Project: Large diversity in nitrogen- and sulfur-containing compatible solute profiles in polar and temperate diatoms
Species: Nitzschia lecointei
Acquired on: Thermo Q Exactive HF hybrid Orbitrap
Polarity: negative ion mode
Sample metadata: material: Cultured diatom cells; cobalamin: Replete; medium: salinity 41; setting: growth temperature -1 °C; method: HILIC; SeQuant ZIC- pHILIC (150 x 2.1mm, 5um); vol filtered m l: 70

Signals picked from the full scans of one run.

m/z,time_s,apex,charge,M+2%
157.123,1165,1.8e5,-,-
337.907,1165,1.2e5,-,-
61.017,1166,7.3e5,-,-
61.017,1168,6.4e5,-,-
121.029,1168,1.6e5,-,-
127.050,1169,1.6e5,-,-
100.039,1169,1.5e5,-,-
172.062,1169,1.3e5,-,-
135.056,1169,1.2e5,-,-
123.901,1169,9.2e4,-,-
226.054,1170,3.9e5,-,-
171.012,1170,1.2e5,-,-
91.021,1170,1.1e5,-,-
143.107,1170,1.1e5,-,-
73.028,1171,1.3e5,-,-
228.070,1171,1.2e5,-,-
76.003,1171,1.2e5,-,-
61.005,1172,3.1e5,-,-
117.018,1173,1.5e5,-,-
115.075,1173,1.2e5,-,-
61.998,1174,2.2e5,-,-
100.003,1174,1.1e5,-,-
72.992,1175,1.4e5,-,-
246.930,1175,1.2e5,-,-
60.978,1176,2.6e5,-,-
114.055,1176,1.6e5,-,-
88.003,1176,1.5e5,-,-
280.906,1176,1.0e5,-,-
176.932,1177,8.6e4,-,-
130.040,1179,7.3e5,-,-
178.062,1179,1.9e5,-,-
119.060,1179,1.1e5,-,-
60.869,1181,6.2e5,-,-
99.019,1181,3.7e5,-,-
149.046,1181,3.1e5,-,-
119.024,1181,3.0e5,-,-
96.056,1181,2.4e5,-,-
160.051,1181,2.4e5,-,-
116.024,1181,2.0e5,-,-
164.046,1181,2.0e5,-,-
84.008,1181,1.9e5,-,-
110.024,1181,1.8e5,-,-
165.078,1181,1.7e5,-,-
135.030,1181,1.5e5,-,-
123.019,1181,1.5e5,-,-
585.323,1181,1.2e5,-,-
164.082,1181,1.1e5,-,-
111.008,1181,1.1e5,-,-
163.062,1182,7.1e5,-,-
122.035,1182,6.9e5,-,-
123.055,1182,5.6e5,-,-
107.024,1182,5.6e5,-,-
65.997,1182,5.0e5,-,-
95.024,1182,4.9e5,-,-
110.035,1182,4.9e5,-,-
82.040,1182,4.9e5,-,-
124.051,1182,4.1e5,-,-
94.992,1182,1.2e5,-,-
111.055,1183,4.4e5,-,-
186.078,1183,3.3e5,-,-
140.046,1183,2.2e5,-,-
67.029,1183,2.1e5,-,-
166.062,1183,2.1e5,-,-
172.062,1183,2.0e5,-,-
202.073,1183,2.0e5,-,-
94.029,1183,1.9e5,-,-
139.050,1183,1.8e5,-,-
134.071,1183,1.7e5,-,-
133.059,1183,1.5e5,-,-
191.057,1183,1.5e5,-,-
84.019,1183,1.4e5,-,-
161.083,1183,1.3e5,-,-
246.930,1183,1.2e5,-,-
184.063,1183,1.2e5,-,-
222.915,1183,1.2e5,-,-
228.089,1183,1.2e5,-,-
118.040,1184,5.2e5,-,-
157.051,1184,5.2e5,-,-
175.062,1184,4.0e5,-,-
173.046,1184,1.7e5,-,-
72.008,1184,1.5e5,-,-
174.067,1184,1.5e5,-,-
108.019,1185,4.7e5,-,-
125.035,1185,3.7e5,-,-
113.035,1185,2.5e5,-,-
138.030,1185,1.9e5,-,-
135.055,1185,1.7e5,-,-
98.035,1185,1.5e5,-,-
193.073,1185,1.2e5,-,-
210.078,1185,1.1e5,-,-
165.040,1185,8.5e4,-,-
101.060,1186,1.2e5,-,-
176.932,1187,1.2e5,-,-
60.957,1188,3.1e5,-,-
272.925,1188,8.0e4,-,-
120.019,1189,1.4e5,-,-
61.010,1191,1.9e5,-,-
60.974,1191,1.8e5,-,-
60.957,1194,2.7e5,-,-
117.018,1194,1.5e5,-,-
122.024,1194,9.0e4,-,-
146.024,1194,9.0e4,-,-
123.901,1194,8.4e4,-,-
227.451,1195,2.1e5,-,-
135.944,1195,1.5e5,-,-
280.906,1195,1.2e5,-,-
61.027,1196,3.7e5,-,-
134.071,1196,1.1e5,-,-
143.107,1196,1.1e5,-,-
214.080,1198,2.1e5,-,-
100.039,1198,1.3e5,-,-
85.028,1199,1.2e5,-,-
337.907,1199,1.1e5,-,-
118.040,1200,7.4e5,-,-
130.040,1200,7.1e5,-,-
119.024,1200,4.3e5,-,-
90.009,1200,4.1e5,-,-
133.040,1200,3.5e5,-,-
202.073,1200,2.8e5,-,-
144.056,1200,2.7e5,-,-
190.073,1200,2.0e5,-,-
135.056,1200,1.9e5,-,-
116.024,1200,1.8e5,-,-
110.024,1202,1.2e5,-,-
115.075,1202,1.1e5,-,-
138.030,1203,9.6e4,-,-
80.011,1204,9.2e4,-,-
201.078,1205,1.1e5,-,-
123.019,1206,1.4e5,-,-
110.043,1206,1.0e5,-,-
121.028,1207,2.1e5,-,-
136.939,1207,1.6e5,-,-
246.930,1209,1.5e5,-,-
214.081,1210,1.8e5,-,-
89.023,1210,1.3e5,-,-
171.011,1210,1.2e5,-,-
157.012,1210,1.1e5,-,-
143.107,1211,1.3e5,-,-
61.017,1212,5.7e5,-,-
60.979,1212,3.7e5,-,-
114.935,1212,1.5e5,-,-
94.029,1212,1.3e5,-,-
222.915,1212,1.2e5,-,-
61.027,1214,2.9e5,-,-
113.023,1214,1.3e5,-,-
135.944,1214,1.2e5,-,-
165.019,1216,1.3e5,-,-
115.075,1216,9.0e4,-,-
99.008,1217,1.3e5,-,-
158.008,1218,4.6e5,-,-
172.976,1218,3.5e5,-,-
60.974,1218,1.8e5,-,-
61.010,1218,1.5e5,-,-
214.080,1219,2.1e5,-,-
61.027,1220,2.7e5,-,-
141.001,1220,1.6e5,-,-
73.028,1220,1.1e5,-,-
125.035,1221,6.9e5,-,-
108.019,1221,6.2e5,-,-
97.040,1221,6.1e5,-,-
138.066,1221,5.4e5,-,-
189.078,1221,5.3e5,-,-
69.008,1221,5.3e5,-,-
186.078,1221,4.9e5,-,-
67.029,1221,4.8e5,-,-
96.008,1221,4.6e5,-,-
152.046,1221,4.6e5,-,-
161.046,1221,4.4e5,-,-
94.004,1221,3.9e5,-,-
140.046,1221,3.7e5,-,-
113.035,1221,3.7e5,-,-
144.056,1221,3.2e5,-,-
108.056,1221,3.2e5,-,-
139.050,1221,3.1e5,-,-
76.003,1221,3.0e5,-,-
172.062,1221,3.0e5,-,-
150.030,1221,2.9e5,-,-
165.078,1221,2.7e5,-,-
123.019,1221,2.5e5,-,-
127.050,1221,2.4e5,-,-
120.019,1221,2.4e5,-,-
76.987,1221,2.3e5,-,-
98.035,1221,2.2e5,-,-
104.024,1221,1.9e5,-,-
84.008,1221,1.8e5,-,-
205.073,1221,1.8e5,-,-
64.000,1221,1.7e5,-,-
110.024,1221,1.6e5,-,-
151.062,1221,1.5e5,-,-
87.044,1222,1.2e5,-,-
142.040,1223,1.9e5,-,-
191.094,1223,1.6e5,-,-
112.998,1223,1.6e5,-,-
280.906,1223,1.5e5,-,-
111.008,1223,1.2e5,-,-
187.062,1225,3.5e5,-,-
133.040,1225,3.3e5,-,-
216.089,1225,2.8e5,-,-
146.072,1225,2.6e5,-,-
135.055,1225,2.5e5,-,-
188.057,1225,1.9e5,-,-
228.089,1225,1.6e5,-,-
143.107,1225,1.5e5,-,-
176.046,1225,1.3e5,-,-
130.040,1226,7.2e5,-,-
175.062,1226,6.4e5,-,-
159.067,1226,6.0e5,-,-
150.066,1226,5.9e5,-,-
171.067,1226,5.7e5,-,-
123.055,1226,5.6e5,-,-
162.067,1226,5.5e5,-,-
157.051,1226,5.5e5,-,-
133.051,1226,5.0e5,-,-
90.009,1226,4.6e5,-,-
147.067,1226,3.7e5,-,-
173.046,1226,3.6e5,-,-
177.078,1226,3.4e5,-,-
61.036,1226,3.3e5,-,-
202.073,1226,3.2e5,-,-
119.024,1226,3.2e5,-,-
146.035,1226,2.9e5,-,-
198.078,1226,2.4e5,-,-
178.062,1226,2.3e5,-,-
206.952,1226,2.2e5,-,-
134.071,1226,1.8e5,-,-
225.089,1226,1.7e5,-,-
133.984,1226,1.6e5,-,-
151.051,1226,1.4e5,-,-
138.019,1226,1.0e5,-,-
80.964,1227,7.2e5,-,-
111.055,1227,4.6e5,-,-
190.073,1227,2.7e5,-,-
138.030,1227,2.1e5,-,-
72.008,1227,1.8e5,-,-
160.062,1227,1.6e5,-,-
179.057,1227,1.5e5,-,-
88.003,1227,1.3e5,-,-
114.055,1227,1.3e5,-,-
156.041,1227,9.9e4,-,-
61.004,1228,3.9e5,-,-
60.979,1228,2.4e5,-,-
173.083,1230,1.9e5,-,-
100.039,1230,1.5e5,-,-
171.012,1232,1.4e5,-,-
272.925,1233,1.5e5,-,-
61.010,1234,1.9e5,-,-
188.057,1234,1.7e5,-,-
131.082,1234,1.0e5,-,-
206.163,1234,8.8e4,-,-
60.957,1235,3.1e5,-,-
114.935,1235,1.5e5,-,-
238.949,1236,2.4e5,-,-
115.014,1236,8.8e4,-,-
188.954,1237,1.8e5,-,-
96.969,1239,1.7e5,-,-
135.944,1239,1.1e5,-,-
198.956,1239,9.6e4,-,-
160.051,1240,3.9e5,-,-
89.013,1240,3.7e5,-,-
176.932,1240,1.2e5,-,-
142.040,1241,1.1e5,-,-
60.947,1242,4.9e5,-,-
112.039,1242,1.1e5,-,-
61.003,1243,2.8e5,-,-
227.450,1243,2.0e5,-,-
222.915,1243,1.3e5,-,-
87.044,1243,1.1e5,-,-
174.974,1243,1.1e5,-,-
61.027,1244,3.1e5,-,-
165.019,1244,1.3e5,-,-
101.060,1244,1.2e5,-,-
72.992,1245,2.4e5,-,-
156.942,1246,2.8e5,-,-
137.940,1246,9.2e4,-,-
180.958,1247,3.1e5,-,-
190.974,1247,2.0e5,-,-
121.040,1248,6.1e5,-,-
162.067,1248,5.2e5,-,-
111.019,1248,4.2e5,-,-
116.024,1248,4.1e5,-,-
139.050,1248,2.7e5,-,-
138.030,1248,2.4e5,-,-
178.062,1248,2.4e5,-,-
110.043,1248,2.3e5,-,-
120.019,1248,1.9e5,-,-
134.071,1248,1.7e5,-,-
60.957,1249,2.9e5,-,-
95.979,1250,1.2e5,-,-
61.004,1251,3.0e5,-,-
61.027,1251,2.7e5,-,-
165.040,1252,1.1e5,-,-
280.906,1253,1.8e5,-,-
122.967,1254,1.0e5,-,-
75.993,1255,2.6e5,-,-
61.027,1256,2.5e5,-,-
60.979,1256,2.2e5,-,-
134.071,1256,1.2e5,-,-
176.932,1257,1.5e5,-,-
157.012,1257,1.4e5,-,-
146.054,1257,8.6e4,-,-
222.915,1258,1.4e5,-,-
118.941,1258,1.3e5,-,-
100.003,1258,1.2e5,-,-
60.869,1260,6.1e5,-,-
191.057,1260,1.8e5,-,-
216.089,1260,1.7e5,-,-
61.017,1261,5.3e5,-,-
204.089,1261,1.1e5,-,-
61.115,1262,6.8e5,-,-
84.019,1262,1.9e5,-,-
89.023,1262,1.4e5,-,-
147.030,1262,9.4e4,-,-
134.981,1263,1.8e5,-,-
61.010,1263,1.6e5,-,-
60.974,1264,1.9e5,-,-
88.003,1265,1.4e5,-,-
115.075,1265,1.2e5,-,-
151.050,1265,1.1e5,-,-
61.004,1266,2.6e5,-,-
171.012,1266,1.9e5,-,-
114.055,1266,1.2e5,-,-
140.965,1266,3.5e5,-,-
227.452,1266,2.2e5,-,-
119.060,1266,1.2e5,-,-
165.040,1266,9.1e4,-,-
94.992,1267,1.9e5,-,-
191.094,1267,1.1e5,-,-
61.002,1268,6.3e5,-,-
69.008,1268,2.9e5,-,-
132.983,1269,5.1e5,-,-
123.901,1269,8.4e4,-,-
227.448,1270,1.8e5,-,-
89.023,1271,1.3e5,-,-
138.019,1271,1.1e5,-,-
214.933,1271,1.0e5,-,-
280.906,1272,1.3e5,-,-
157.051,1273,5.9e5,-,-
114.019,1273,3.2e5,-,-
150.030,1273,2.6e5,-,-
216.089,1273,1.9e5,-,-
165.078,1273,1.7e5,-,-
272.925,1273,1.3e5,-,-
135.944,1273,1.1e5,-,-
187.062,1274,3.9e5,-,-
186.078,1274,3.7e5,-,-
201.078,1274,2.3e5,-,-
156.056,1274,1.8e5,-,-
174.067,1274,1.8e5,-,-
228.089,1274,1.5e5,-,-
151.051,1274,1.4e5,-,-
205.073,1274,1.4e5,-,-
115.029,1274,1.2e5,-,-
148.961,1275,3.9e5,-,-
61.027,1275,2.8e5,-,-
166.054,1275,1.4e5,-,-
117.018,1276,1.7e5,-,-
99.008,1276,1.1e5,-,-
91.021,1276,1.1e5,-,-
60.957,1277,3.2e5,-,-
76.987,1277,1.8e5,-,-
165.019,1278,1.5e5,-,-
132.019,1278,1.3e5,-,-
115.003,1279,9.9e4,-,-
61.017,1282,4.4e5,-,-
76.990,1282,3.2e5,-,-
116.928,1282,3.1e5,-,-
95.979,1282,1.1e5,-,-
222.915,1282,1.1e5,-,-
115.039,1282,2.1e5,-,-
128.034,1282,1.6e5,-,-
61.027,1283,3.1e5,-,-
184.062,1283,1.8e5,-,-
283.265,1283,1.8e5,-,-
330.210,1283,1.5e5,-,-
143.107,1283,1.3e5,-,-
158.072,1283,1.0e5,-,-
165.078,1284,1.6e5,-,-
64.000,1284,1.3e5,-,-
160.062,1285,2.3e5,-,-
173.083,1285,1.9e5,-,-
228.089,1285,1.8e5,-,-
166.054,1285,9.1e4,-,-
100.985,1287,2.9e5,-,-
114.055,1287,1.2e5,-,-
171.067,1288,5.1e5,-,-
177.078,1288,3.4e5,-,-
61.005,1288,2.7e5,-,-
198.078,1288,2.5e5,-,-
227.448,1288,2.1e5,-,-
174.067,1288,2.0e5,-,-
136.939,1288,1.7e5,-,-
200.094,1288,1.5e5,-,-
161.082,1288,1.3e5,-,-
134.071,1289,1.8e5,-,-
101.060,1289,1.0e5,-,-
203.094,1291,9.4e4,-,-
109.941,1295,4.2e5,-,-
210.052,1295,2.8e5,-,-
190.062,1295,2.4e5,-,-
233.068,1295,1.8e5,-,-
192.052,1295,1.6e5,-,-
201.042,1295,1.6e5,-,-
211.047,1295,1.3e5,-,-
178.073,1295,1.2e5,-,-
